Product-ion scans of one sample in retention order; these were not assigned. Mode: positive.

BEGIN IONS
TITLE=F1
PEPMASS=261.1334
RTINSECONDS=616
261.1297 999
259.2800 187
233.9284 121
153.0291 102
252.1371 98
251.0954 96
229.1318 94
186.9195 93
202.9743 87
158.9269 84
119.0828 80
203.1359 69
170.9610 66
259.1085 52
END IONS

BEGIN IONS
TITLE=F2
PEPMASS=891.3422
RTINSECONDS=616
622.0292 999
270.3168 850
271.3201 188
623.0396 168
621.9657 106
540.0050 69
704.2841 69
800.7791 68
844.9098 68
272.3108 66
585.8581 61
586.9569 61
386.9268 58
457.9384 58
738.8268 56
769.7507 56
887.5541 56
564.8973 55
713.4455 55
430.1748 54
609.7682 54
641.6005 54
722.7570 54
624.0284 52
272.0121 51
699.0125 51
625.0482 50
262.9218 49
433.9641 48
547.3686 47
559.0378 47
438.9075 45
516.0743 45
832.6617 45
841.6965 45
310.2227 44
END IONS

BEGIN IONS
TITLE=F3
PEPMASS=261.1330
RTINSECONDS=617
261.1310 999
203.1338 156
126.0935 88
221.1518 87
143.9958 82
165.0948 82
180.9600 79
118.9177 73
214.9115 73
211.9922 72
240.1790 69
259.2826 66
194.9267 63
134.9990 57
END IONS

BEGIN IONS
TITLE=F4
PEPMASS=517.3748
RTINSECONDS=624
517.3696 999
136.1089 125
432.9859 120
455.1145 111
464.0484 101
295.2440 99
514.7908 99
314.9939 90
463.1999 90
133.9927 89
300.1646 89
311.2925 89
468.0095 89
439.9042 85
392.2137 84
224.0002 78
173.0829 77
480.1161 75
372.0516 73
515.4367 71
292.9164 68
372.9196 68
437.1203 64
269.1735 61
432.8120 57
498.3169 52
384.3159 47
510.8383 45
269.1964 44
END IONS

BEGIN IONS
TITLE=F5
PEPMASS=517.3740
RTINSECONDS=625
517.3673 999
180.9921 120
322.9735 116
301.9396 115
150.1329 111
299.0143 106
390.9615 106
397.0846 103
337.2007 89
113.0011 87
307.0515 77
201.0875 75
415.1792 75
201.0536 74
424.8829 74
451.7203 72
359.1938 70
428.9084 70
321.8765 68
325.2738 68
303.1270 58
458.9865 55
492.1831 55
362.8921 51
428.9579 48
460.8303 48
END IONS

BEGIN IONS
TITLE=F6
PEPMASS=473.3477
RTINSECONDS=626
473.3433 999
315.8847 117
313.2375 110
400.7375 104
425.1454 104
446.8145 104
471.3524 97
419.4403 96
331.9587 92
254.8971 89
384.8781 87
324.9508 82
425.8022 82
306.0190 81
428.3110 81
362.2365 79
279.0748 77
341.2143 77
405.2440 77
453.3329 76
156.9835 74
162.9462 74
435.3124 73
442.7599 71
360.1562 69
219.8704 64
244.2520 63
264.2756 61
429.9972 59
307.0376 58
332.9022 58
453.2740 58
470.4282 58
384.3200 56
435.8607 54
359.0240 53
END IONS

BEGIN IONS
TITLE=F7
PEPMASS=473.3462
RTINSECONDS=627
473.3463 999
107.0501 101
340.8615 99
449.9794 99
254.9528 98
383.2012 93
107.9684 91
465.9069 88
310.0229 87
392.1588 87
470.7737 87
99.9844 85
199.0944 85
446.9576 85
434.2668 84
320.9525 82
129.9848 81
343.1987 81
162.9310 79
281.2234 73
428.1711 73
471.0414 73
191.9898 71
312.9347 70
421.0969 70
217.9594 68
226.9469 68
204.9440 67
284.9065 67
333.1383 67
471.3568 65
194.9379 63
470.2988 60
429.1682 59
255.9085 57
404.0471 56
END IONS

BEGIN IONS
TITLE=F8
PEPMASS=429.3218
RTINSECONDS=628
429.3172 999
396.2800 135
313.1565 122
331.2086 102
174.0847 95
311.2845 91
335.8755 89
413.2639 89
318.9234 87
369.2357 87
407.2497 87
308.2978 85
203.0282 83
298.7115 83
262.8734 82
292.8826 80
384.1913 80
360.9385 78
319.9478 76
379.2222 76
427.4589 76
366.9638 74
282.9514 72
366.9181 72
327.1898 70
404.2591 70
427.3355 69
251.8370 67
406.7960 67
312.2943 65
173.1197 63
256.1410 63
363.2410 63
368.9375 61
371.1963 61
427.3026 61
END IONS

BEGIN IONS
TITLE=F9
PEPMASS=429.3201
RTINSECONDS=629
429.3152 999
311.2944 915
312.2968 591
136.9298 135
157.0932 135
246.8873 121
133.0981 119
120.1100 117
226.9498 113
154.9429 111
109.1025 105
282.9012 105
151.1539 102
174.9444 102
224.9306 102
282.2054 102
403.7310 96
253.2507 92
102.0908 90
240.0372 90
408.2221 90
243.1708 88
204.0844 86
388.9415 84
313.2896 80
299.1898 76
158.9645 72
330.1953 72
427.2778 72
202.9516 62
328.3246 54
END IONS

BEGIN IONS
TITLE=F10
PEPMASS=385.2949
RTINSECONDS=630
327.2315 999
328.2417 591
247.1281 510
321.0165 489
373.7889 469
266.0320 462
97.9905 381
220.0268 367
331.2303 367
373.9813 360
184.9385 347
230.9458 347
323.0773 326
368.2382 319
244.1307 313
329.2448 285
343.2393 279
281.9380 258
348.2459 258
383.2946 258
164.9159 245
256.2620 245
302.2510 245
315.9064 238
364.1100 224
262.9884 217
325.2111 211
321.2377 204
339.2210 197
333.3926 177
342.1634 163
END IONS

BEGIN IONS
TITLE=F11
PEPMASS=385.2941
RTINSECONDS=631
385.2903 999
368.2039 123
324.8289 114
326.9342 111
331.9334 97
258.9739 93
264.2562 93
135.0014 83
120.9884 78
128.9883 78
260.0800 77
347.8339 76
328.2237 74
383.1855 74
221.0051 73
136.0022 71
324.7575 71
173.1354 68
383.3453 68
303.0196 67
383.2518 67
379.1873 66
316.9433 64
152.9478 63
337.3104 61
248.9555 57
367.8526 56
331.2122 53
202.1189 51
274.8982 50
217.0026 48
313.1953 48
286.0363 46
191.0039 41
327.2185 38
354.2323 36
END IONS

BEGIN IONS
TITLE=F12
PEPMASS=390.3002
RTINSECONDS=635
390.2972 999
308.9411 65
349.0060 65
379.2764 65
348.9780 63
340.0023 61
365.1476 61
228.9751 60
149.0254 59
195.0045 57
329.2498 54
225.0471 53
269.1933 53
218.9241 52
324.8612 52
385.0890 51
201.9998 50
328.2345 50
375.1831 50
388.1334 48
171.0286 46
303.1235 46
310.8996 46
302.0261 45
358.0292 44
173.1145 43
350.9997 43
174.9944 40
292.1643 40
222.1930 39
388.2829 39
135.0060 38
309.9248 36
374.6551 36
379.1796 36
END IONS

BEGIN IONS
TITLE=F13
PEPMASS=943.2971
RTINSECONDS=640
322.2704 999
644.0079 150
323.2768 113
645.0192 110
324.2828 85
467.3170 67
489.2692 65
135.0037 60
510.9917 56
644.6086 56
384.9329 53
471.1063 50
857.3173 50
434.8726 49
597.2086 48
626.9005 47
667.6290 47
623.7801 46
627.8127 46
646.1456 46
685.2219 46
357.0434 44
472.1306 44
816.1708 44
644.9017 43
802.3907 43
408.9102 42
639.8878 41
874.8231 41
941.6380 41
600.8472 40
645.4982 40
646.4289 40
END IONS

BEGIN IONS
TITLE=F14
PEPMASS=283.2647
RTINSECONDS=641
283.2684 999
160.0932 821
223.2088 714
243.1306 690
217.1903 678
234.9981 618
162.1369 607
185.0929 595
242.2501 559
133.0959 547
211.1066 547
268.2992 523
103.9533 511
259.1342 500
173.1014 488
143.8812 452
243.2144 452
197.9924 297
END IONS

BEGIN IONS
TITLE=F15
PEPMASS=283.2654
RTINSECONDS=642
283.2630 999
221.1827 109
268.9812 107
167.9920 101
113.1367 98
166.9875 96
281.1768 77
280.7832 75
END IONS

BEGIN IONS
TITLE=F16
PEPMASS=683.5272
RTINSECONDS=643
338.2357 999
683.5234 825
356.2460 659
384.2423 625
637.5159 415
339.2377 314
386.2390 270
385.2469 211
322.2681 173
326.2392 166
357.2473 120
340.2462 111
374.2602 105
308.2233 97
638.5219 97
402.2469 85
356.1942 81
534.9018 80
381.2273 79
621.5356 75
338.3752 64
382.2312 63
579.6562 62
331.2270 60
387.2491 60
487.8662 58
295.1896 57
344.2462 56
383.2208 56
346.8327 55
385.3080 54
651.9360 54
326.2044 53
665.5176 52
152.0337 50
253.9957 50
END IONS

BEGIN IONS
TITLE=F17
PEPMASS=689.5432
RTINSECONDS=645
322.2720 999
323.2754 136
687.4985 121
389.2360 111
324.3234 105
536.9009 103
385.2844 102
390.2741 100
686.3111 94
360.2356 93
378.2733 90
479.1794 89
391.3047 87
384.2421 84
599.6525 83
668.4108 83
465.0482 81
340.2409 80
353.1993 78
391.8908 77
440.1467 77
324.8900 75
278.9453 74
571.0823 74
135.0222 71
386.2420 68
394.7010 68
184.0762 66
326.2329 65
451.2469 65
621.5552 65
654.4737 65
291.0667 63
386.1873 63
391.2528 63
411.2839 63
END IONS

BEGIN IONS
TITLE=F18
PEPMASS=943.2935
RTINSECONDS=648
322.2716 999
323.2761 210
644.0083 147
645.0197 72
324.2837 64
353.0235 50
410.8804 47
614.1992 47
901.3806 47
END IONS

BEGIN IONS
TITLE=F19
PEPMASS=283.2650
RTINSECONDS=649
167.9996 999
268.3026 933
259.0124 894
209.1851 802
239.9293 776
97.0981 750
150.9509 697
127.8877 605
274.0344 605
213.1732 592
244.1307 578
167.0774 526
281.1499 460
191.8685 447
210.9591 368
END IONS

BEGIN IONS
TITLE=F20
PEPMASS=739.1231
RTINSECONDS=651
172.1162 999
401.0208 690
739.1185 589
173.1168 579
116.0523 383
403.0186 304
419.0385 224
402.0208 217
420.0304 151
404.0155 128
441.2980 128
135.0013 107
262.9217 96
184.0721 95
254.1287 91
401.1917 91
674.4647 88
117.0500 87
359.0277 87
384.8976 87
421.0427 87
500.9283 85
188.9930 82
287.0199 79
405.0253 79
704.1518 79
270.9724 74
399.1812 74
174.1164 72
638.1066 71
668.3591 69
400.1361 66
631.9330 66
643.9969 66
694.8039 63
200.9605 61
END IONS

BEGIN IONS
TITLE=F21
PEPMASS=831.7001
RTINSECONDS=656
184.0737 999
774.5894 176
214.9290 164
174.9522 152
761.2872 149
759.4488 135
723.8004 132
359.8881 130
439.1409 130
478.7523 120
390.8906 113
395.2308 113
806.8726 113
828.6923 113
135.0036 108
730.8475 108
206.0908 106
647.1675 101
697.9498 101
694.8617 99
753.2858 99
788.8673 99
534.9197 96
669.8520 94
185.0738 91
503.7831 91
590.8348 91
610.6038 91
543.8447 87
651.5391 87
827.7014 87
769.5020 84
474.9714 82
748.8026 79
645.0024 77
829.2194 77
END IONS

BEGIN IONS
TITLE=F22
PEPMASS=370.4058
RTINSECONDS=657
370.4057 999
304.2055 169
339.9985 167
349.0042 151
342.0714 147
231.2483 140
360.2430 140
269.9284 135
355.9552 126
253.9923 122
283.0552 120
338.9901 117
230.2473 115
202.2115 106
192.9534 104
212.2357 99
324.3520 97
257.1899 95
329.9927 95
204.2209 92
214.9115 92
331.9515 90
368.4368 90
211.0487 88
327.2302 88
199.1028 86
197.1531 83
END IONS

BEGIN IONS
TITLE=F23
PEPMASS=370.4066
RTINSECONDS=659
202.2180 999
368.3987 999
356.0175 927
164.9593 912
244.0810 912
309.9844 898
280.1031 796
347.2588 796
324.3341 753
328.2345 753
244.9866 739
320.2362 724
212.9118 710
327.2293 666
336.3279 637
348.0029 637
355.9612 637
282.9916 623
330.1881 623
349.0896 623
230.2417 594
286.8818 594
339.0122 594
237.1323 579
329.2442 579
339.4044 579
284.8897 551
352.4329 551
END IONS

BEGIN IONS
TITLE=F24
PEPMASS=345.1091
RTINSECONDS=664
345.1065 999
156.1367 322
294.9979 87
274.1726 82
306.9747 81
287.3099 70
337.9502 70
307.2642 65
184.0719 63
307.2014 63
282.0849 58
286.3594 58
280.9062 57
263.8971 54
286.3123 53
343.2128 52
340.7034 51
249.8763 49
250.2508 47
212.9350 46
228.8425 45
337.0581 40
END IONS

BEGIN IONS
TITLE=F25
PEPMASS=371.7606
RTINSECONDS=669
162.1318 999
358.0043 999
308.9936 942
347.2551 899
277.9188 885
336.2586 885
129.0517 813
302.2199 799
364.9689 799
174.1845 785
369.3772 785
218.9595 756
243.9474 742
337.9394 742
131.0010 728
184.2085 714
315.3721 714
252.9278 685
349.0003 671
218.1945 657
312.8995 628
180.0109 585
309.9564 557
329.2377 528
269.1052 514
369.1860 514
END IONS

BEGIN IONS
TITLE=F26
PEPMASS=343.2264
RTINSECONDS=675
343.2231 999
163.0751 180
273.9785 134
284.2755 127
95.0888 123
110.0922 121
305.1889 120
105.0377 112
184.0736 98
274.1894 92
266.0355 91
197.0275 87
186.1884 82
298.9525 82
303.1792 82
227.1809 76
188.9139 74
275.2318 74
264.2661 71
184.8926 69
327.2368 69
295.1931 65
134.9968 63
341.2256 62
168.9969 58
END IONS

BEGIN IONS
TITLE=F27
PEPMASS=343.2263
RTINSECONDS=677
343.2242 999
250.2448 116
112.9886 101
191.1388 92
312.2453 88
277.0772 84
254.9005 76
272.9682 73
182.9494 71
304.2509 70
341.2109 70
205.0096 68
281.1835 67
287.8266 64
224.0065 62
251.2280 62
257.0689 60
273.1360 59
279.0717 59
107.9623 57
251.8372 57
323.2565 56
258.0590 53
END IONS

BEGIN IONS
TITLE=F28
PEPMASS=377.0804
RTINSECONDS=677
377.0793 999
375.3075 89
253.0198 66
317.8405 61
241.2013 57
172.1184 54
313.1990 53
235.1660 51
157.1407 50
283.8462 50
313.1110 50
166.9747 47
195.0269 46
208.9724 46
298.9560 43
267.1176 42
334.9026 41
309.1373 38
317.1384 37
331.1329 32
335.0702 31
374.2978 29
355.9652 27
END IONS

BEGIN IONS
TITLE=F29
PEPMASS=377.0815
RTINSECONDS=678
377.0788 999
156.1395 48
375.3074 38
271.2545 31
116.0553 26
354.7982 26
173.9587 25
139.0127 22
213.0107 22
244.9867 21
312.0658 20
356.2693 17
337.0036 17
321.2450 17
172.1171 16
313.1038 16
372.1364 16
107.9684 16
337.0949 15
210.0987 15
201.0453 14
313.1989 14
361.9867 14
251.0103 14
290.8835 13
227.9735 13
317.2411 13
374.3001 13
264.2660 12
305.1123 12
332.9024 10
END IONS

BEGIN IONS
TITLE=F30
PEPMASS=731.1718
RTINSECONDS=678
377.0782 999
378.0808 128
379.0749 123
374.3026 100
589.5590 64
590.5529 44
END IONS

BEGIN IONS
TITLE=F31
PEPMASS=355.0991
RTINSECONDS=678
156.1381 999
355.0966 317
336.2961 217
338.3384 133
155.9902 98
335.2949 86
289.9338 84
353.3228 81
333.0186 80
111.0600 78
90.0930 77
125.0009 77
332.2201 77
224.0213 76
158.1477 74
179.0403 73
267.0979 73
130.0711 71
153.1251 71
303.8587 70
256.2717 68
167.0672 67
184.0654 64
308.0499 64
267.9801 63
301.2762 63
352.3151 63
353.2256 63
310.3105 61
331.3045 61
313.2689 60
339.3532 60
162.0026 59
220.9282 59
157.1399 57
218.9243 54
END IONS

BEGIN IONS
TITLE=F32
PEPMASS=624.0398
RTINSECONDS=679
622.0289 999
540.0043 112
393.9715 67
477.9857 61
624.0330 58
413.9763 50
475.9963 41
END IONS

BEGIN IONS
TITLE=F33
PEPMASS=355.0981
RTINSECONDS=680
156.1371 999
355.1010 317
331.2973 182
220.9370 180
314.3304 137
353.2254 126
196.1763 124
238.2338 122
313.6956 122
314.2916 117
140.1600 115
235.9050 113
264.2562 113
321.3198 113
220.9696 111
289.9507 104
303.1859 104
153.1275 100
284.9636 98
308.2943 96
312.0657 96
184.0843 93
202.8751 93
336.2964 93
157.1436 91
290.2998 89
288.9281 82
273.1851 78
273.8993 76
135.0037 70
197.1923 65
344.7859 59
335.2958 56
END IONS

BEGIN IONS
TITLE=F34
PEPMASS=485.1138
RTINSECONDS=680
485.1102 999
441.1221 226
368.1848 153
317.0673 136
171.0677 134
189.1628 130
184.8898 127
442.1302 125
424.2432 119
232.9280 111
350.8990 111
384.0587 109
336.2805 107
418.8863 107
265.8568 100
419.0085 100
424.9527 100
197.9868 98
261.1563 98
465.7179 96
296.0210 94
398.9707 88
451.3229 88
403.1795 86
223.1315 84
321.0808 84
321.2056 82
173.0778 79
404.0031 75
482.5615 69
326.8335 67
444.1137 65
445.3434 65
306.9330 59
341.2548 52
482.7451 48
END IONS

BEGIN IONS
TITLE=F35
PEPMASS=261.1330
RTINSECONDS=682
261.1320 999
259.0956 128
188.1022 85
240.1976 77
244.9461 64
259.2975 57
221.1175 56
222.1812 50
259.2751 42
214.9523 41
181.1180 39
END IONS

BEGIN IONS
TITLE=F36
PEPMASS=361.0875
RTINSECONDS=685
172.1155 999
116.0527 182
173.1165 101
174.1099 47
END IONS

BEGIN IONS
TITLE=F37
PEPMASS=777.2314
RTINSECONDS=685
439.1350 999
441.1303 402
172.1156 266
443.1218 212
440.1367 200
173.1188 196
184.0761 148
442.1276 145
775.6307 108
437.9987 93
151.1122 91
185.9927 84
140.1433 81
281.0730 81
381.0690 79
436.0059 79
204.0871 77
287.0164 77
382.0681 76
383.0645 76
146.9843 73
440.1964 69
135.0013 68
298.9384 68
361.0838 67
471.9399 67
596.8969 67
174.1016 65
400.1917 65
570.8536 64
588.2059 63
560.9448 61
749.7284 59
591.5847 57
170.0513 56
442.2950 56
END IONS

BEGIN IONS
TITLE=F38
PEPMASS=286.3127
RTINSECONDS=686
286.3107 999
250.0149 56
109.1027 51
188.9193 48
205.9424 42
206.9059 40
156.1393 40
217.2050 37
163.0275 33
269.2978 33
189.1270 32
223.9646 31
284.0573 30
211.0979 29
241.9590 28
217.1258 27
284.3346 26
END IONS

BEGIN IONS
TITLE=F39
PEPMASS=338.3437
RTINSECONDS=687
172.1158 999
173.1181 296
116.0530 262
282.2857 44
174.1112 42
END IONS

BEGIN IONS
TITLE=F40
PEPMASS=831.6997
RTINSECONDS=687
184.0723 999
831.6974 358
494.5678 154
361.0896 139
492.3202 118
759.8001 118
235.0041 107
300.0166 98
356.9832 98
426.8461 98
490.2249 98
473.3464 95
683.9044 95
367.2384 93
306.0307 90
606.2938 90
829.7213 90
512.7792 89
575.4995 89
332.9535 87
158.9671 85
495.3657 85
519.9108 84
186.0716 80
414.8757 80
491.3183 80
747.0286 80
185.0847 77
396.3672 75
734.8130 74
829.6589 74
741.8701 72
783.0372 72
439.2202 71
146.9820 69
493.3274 69
END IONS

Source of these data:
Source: Streptococcus mutans
Instrument: maXis
Sample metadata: material: biofilm extract
Data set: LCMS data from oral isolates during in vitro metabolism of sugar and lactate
